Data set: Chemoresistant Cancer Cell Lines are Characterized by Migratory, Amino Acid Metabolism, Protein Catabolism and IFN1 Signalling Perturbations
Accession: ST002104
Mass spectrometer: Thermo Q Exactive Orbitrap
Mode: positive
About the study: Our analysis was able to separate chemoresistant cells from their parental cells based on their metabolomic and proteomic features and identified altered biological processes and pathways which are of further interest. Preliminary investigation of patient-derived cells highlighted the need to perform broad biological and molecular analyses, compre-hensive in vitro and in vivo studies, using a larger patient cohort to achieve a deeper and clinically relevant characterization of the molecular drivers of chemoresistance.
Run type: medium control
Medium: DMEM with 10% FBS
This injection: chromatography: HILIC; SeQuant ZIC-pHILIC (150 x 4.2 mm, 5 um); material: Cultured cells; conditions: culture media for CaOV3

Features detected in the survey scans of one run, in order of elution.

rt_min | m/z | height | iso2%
14.18 | 235.0137 | 1.4e6 | -
14.18 | 176.0295 | 1.1e6 | -
14.18 | 209.9147 | 5.2e5 | -
14.20 | 147.0009 | 8.8e5 | -
14.20 | 100.1121 | 6.6e5 | -
14.20 | 600.4053 | 5.9e5 | -
14.20 | 358.2329 | 5.5e5 | -
14.22 | 263.0737 | 1.7e6 | -
14.22 | 188.0667 | 9.4e5 | -
14.22 | 334.1108 | 8.6e5 | -
14.23 | 154.0475 | 3.4e6 | -
14.23 | 950.8199 | 7.6e5 | -
14.23 | 413.2886 | 5.5e5 | -
14.23 | 171.0959 | 4.6e5 | -
14.25 | 263.1235 | 2.0e6 | -
14.25 | 219.0266 | 1.0e6 | -
14.25 | 139.0179 | 6.2e5 | -
14.26 | 133.0629 | 3.0e6 | -
14.26 | 178.0586 | 1.5e6 | -
14.28 | 462.3494 | 5.6e5 | -
14.28 | 209.1647 | 4.9e5 | -
14.28 | 103.9588 | 4.7e5 | -
14.29 | 217.1295 | 1.4e6 | -
14.29 | 281.0296 | 9.7e5 | -
14.29 | 244.2018 | 8.9e5 | -
14.29 | 215.0941 | 5.3e5 | -
14.31 | 390.1055 | 9.3e5 | -
14.31 | 320.1143 | 7.8e5 | -
14.31 | 90.0914 | 5.5e5 | -
14.32 | 391.1016 | 3.1e6 | -
14.32 | 287.1096 | 1.1e6 | -
14.32 | 302.0709 | 9.9e5 | -
14.32 | 148.0604 | 7.5e5 | -
14.32 | 249.1846 | 5.7e5 | -
14.32 | 302.1342 | 4.9e5 | -
14.34 | 205.0820 | 7.3e5 | -
14.34 | 600.4042 | 5.5e5 | -
14.35 | 132.1076 | 2.4e6 | -
14.35 | 276.7277 | 2.1e6 | -
14.37 | 358.2451 | 6.4e5 | -
14.40 | 114.0663 | 2.0e6 | -
14.40 | 156.0893 | 1.2e6 | -
14.40 | 87.0791 | 1.1e6 | -
14.40 | 144.0656 | 1.0e6 | -
14.40 | 156.1303 | 5.5e5 | -
14.41 | 164.0919 | 2.3e6 | -
14.41 | 312.1285 | 8.6e5 | -
14.41 | 349.7659 | 8.2e5 | -
14.44 | 132.1130 | 1.6e6 | -
14.44 | 255.9638 | 5.1e5 | -
14.46 | 132.0274 | 2.2e6 | -
14.46 | 132.0435 | 1.2e6 | -
14.46 | 130.0631 | 1.1e6 | -
14.46 | 500.1779 | 8.6e5 | -
14.46 | 300.2037 | 4.7e5 | -
14.47 | 156.0662 | 1.5e6 | -
14.47 | 156.0981 | 1.3e6 | -
14.47 | 252.9670 | 7.6e5 | -
14.47 | 262.0266 | 6.7e5 | -
14.47 | 253.9668 | 5.5e5 | -
14.49 | 162.0761 | 1.2e6 | -
14.49 | 159.0514 | 9.6e5 | -
14.49 | 181.0333 | 6.8e5 | -
14.49 | 227.1874 | 5.9e5 | -
14.50 | 133.0629 | 2.7e6 | -
14.50 | 238.0920 | 1.2e6 | -
14.50 | 290.0847 | 1.2e6 | -
14.50 | 166.0864 | 5.9e5 | -
14.52 | 122.0697 | 1.6e6 | -
14.52 | 336.0490 | 1.0e6 | -
14.53 | 217.9983 | 2.7e6 | -
14.53 | 219.9967 | 1.4e6 | -
14.53 | 385.1497 | 1.1e6 | -
14.53 | 111.0748 | 9.0e5 | -
14.53 | 120.0310 | 7.3e5 | -
14.53 | 156.0259 | 7.2e5 | -
14.53 | 219.0267 | 4.5e5 | -
14.55 | 157.0738 | 2.8e6 | -
14.55 | 300.1287 | 2.1e6 | -
14.55 | 196.0641 | 2.0e6 | -
14.55 | 317.0950 | 1.6e6 | -
14.55 | 103.9556 | 1.2e6 | -
14.55 | 213.0194 | 7.9e5 | -
14.55 | 296.1168 | 7.4e5 | -
14.58 | 121.0626 | 8.5e5 | -
14.58 | 223.0137 | 7.5e5 | -
14.58 | 219.0973 | 6.5e5 | -
14.58 | 212.0674 | 6.1e5 | -
14.58 | 133.1053 | 6.1e5 | -
14.58 | 149.0234 | 5.4e5 | -
14.58 | 488.1781 | 5.1e5 | -
14.58 | 209.1650 | 5.0e5 | -
14.58 | 229.1292 | 4.7e5 | -
14.59 | 308.0911 | 1.2e6 | -
14.59 | 212.0741 | 1.2e6 | -
14.59 | 132.0872 | 8.1e5 | -
14.59 | 88.0757 | 5.1e5 | -
14.61 | 384.1166 | 1.1e6 | -
14.61 | 107.0655 | 9.4e5 | -
14.61 | 212.0785 | 9.4e5 | -
14.61 | 260.0740 | 7.8e5 | -
14.61 | 252.1075 | 5.3e5 | -
14.61 | 331.1531 | 4.8e5 | -
14.63 | 120.0801 | 1.2e6 | -
14.63 | 212.1162 | 9.1e5 | -
14.64 | 229.1183 | 1.7e6 | -
14.64 | 219.0475 | 8.5e5 | -
14.64 | 318.1297 | 6.0e5 | -
14.64 | 212.0615 | 4.8e5 | -
14.66 | 194.1024 | 2.7e6 | -
14.66 | 120.0488 | 1.1e6 | -
14.66 | 156.0517 | 1.0e6 | -
14.66 | 212.1278 | 1.0e6 | -
14.66 | 160.1082 | 4.7e5 | -
14.67 | 270.1183 | 2.5e6 | -
14.67 | 446.1866 | 8.2e5 | -
14.67 | 274.1253 | 7.9e5 | -
14.67 | 400.2436 | 5.7e5 | -
14.67 | 205.0570 | 5.1e5 | -
14.67 | 195.1222 | 5.0e5 | -
14.67 | 215.0941 | 4.9e5 | -
14.69 | 413.2886 | 5.6e5 | -
14.72 | 176.0920 | 4.8e5 | -
14.72 | 250.0918 | 4.6e5 | -
14.73 | 145.0496 | 2.0e6 | -
14.73 | 163.0601 | 8.7e5 | -
14.75 | 175.0715 | 1.7e6 | -
14.75 | 127.0391 | 1.0e6 | -
14.75 | 249.1848 | 5.4e5 | -
14.76 | 154.1002 | 1.7e6 | -
14.78 | 120.0444 | 1.1e6 | -
14.79 | 495.0638 | 6.3e5 | -
14.81 | 177.1233 | 5.2e5 | -
14.82 | 1198.0827 | 7.0e5 | -
14.82 | 873.0753 | 4.9e5 | -
14.84 | 190.1186 | 2.1e6 | -
14.84 | 285.0470 | 8.5e5 | -
14.84 | 391.0537 | 8.0e5 | -
14.84 | 1196.0832 | 8.0e5 | -
14.84 | 1192.0907 | 7.2e5 | -
14.84 | 553.0589 | 6.4e5 | -
14.85 | 177.0438 | 1.3e6 | -
14.85 | 550.0635 | 7.6e5 | -
14.85 | 378.1607 | 7.5e5 | -
14.85 | 413.1667 | 6.8e5 | -
14.85 | 609.0565 | 5.4e5 | -
14.87 | 710.0693 | 1.2e6 | -
14.87 | 503.0518 | 1.0e6 | -
14.87 | 1194.0852 | 8.5e5 | -
14.87 | 603.0678 | 6.3e5 | -
14.88 | 85.0284 | 1.1e6 | -
14.88 | 373.0678 | 1.0e6 | -
14.88 | 607.0607 | 9.8e5 | -
14.88 | 552.0602 | 8.9e5 | -
14.88 | 170.0425 | 5.9e5 | -
14.90 | 217.9985 | 9.2e5 | -
14.90 | 340.2811 | 8.7e5 | -
14.91 | 261.0233 | 1.9e6 | -
14.91 | 554.0562 | 1.0e6 | -
14.93 | 170.0620 | 1.4e6 | -
14.96 | 250.0245 | 2.9e6 | -
14.96 | 294.1490 | 1.5e6 | -
14.96 | 102.0744 | 1.0e6 | -
14.97 | 303.0678 | 1.0e6 | -
14.97 | 92.0583 | 7.7e5 | -
14.99 | 136.0641 | 3.4e6 | -
14.99 | 212.0857 | 1.3e6 | -
15.00 | 85.0478 | 1.7e6 | -
15.00 | 112.0395 | 1.1e6 | -
15.00 | 104.1071 | 7.9e5 | -
15.02 | 160.1328 | 8.8e5 | -
15.04 | 151.0475 | 1.7e6 | -
15.04 | 171.1126 | 1.2e6 | -
15.04 | 208.9980 | 1.1e6 | -
15.04 | 85.0522 | 1.1e6 | -
15.05 | 147.1056 | 3.1e6 | -
15.05 | 358.1639 | 2.6e6 | -
15.05 | 147.0422 | 2.3e6 | -
15.05 | 252.0229 | 1.4e6 | -
15.05 | 331.2539 | 1.4e6 | -
15.08 | 150.0836 | 9.5e5 | -
15.08 | 185.0329 | 7.8e5 | -
15.10 | 130.0904 | 2.1e6 | -
15.11 | 475.3256 | 8.3e5 | -
15.11 | 112.0872 | 6.1e5 | -
15.13 | 130.0086 | 1.8e6 | -
15.13 | 203.1141 | 1.2e6 | -
15.13 | 110.0713 | 1.2e6 | -
15.13 | 356.2794 | 6.7e5 | -
15.13 | 387.2489 | 5.2e5 | -
15.14 | 191.0403 | 1.1e6 | -
15.14 | 146.1772 | 1.1e6 | -
15.14 | 147.9837 | 1.1e6 | -
15.14 | 90.0550 | 7.4e5 | -
15.14 | 349.2648 | 6.8e5 | -
15.16 | 162.0760 | 1.2e6 | -
15.16 | 310.1130 | 8.6e5 | -
15.17 | 331.2540 | 9.0e5 | -
15.19 | 244.2018 | 1.6e6 | -
15.19 | 405.3327 | 4.6e5 | -
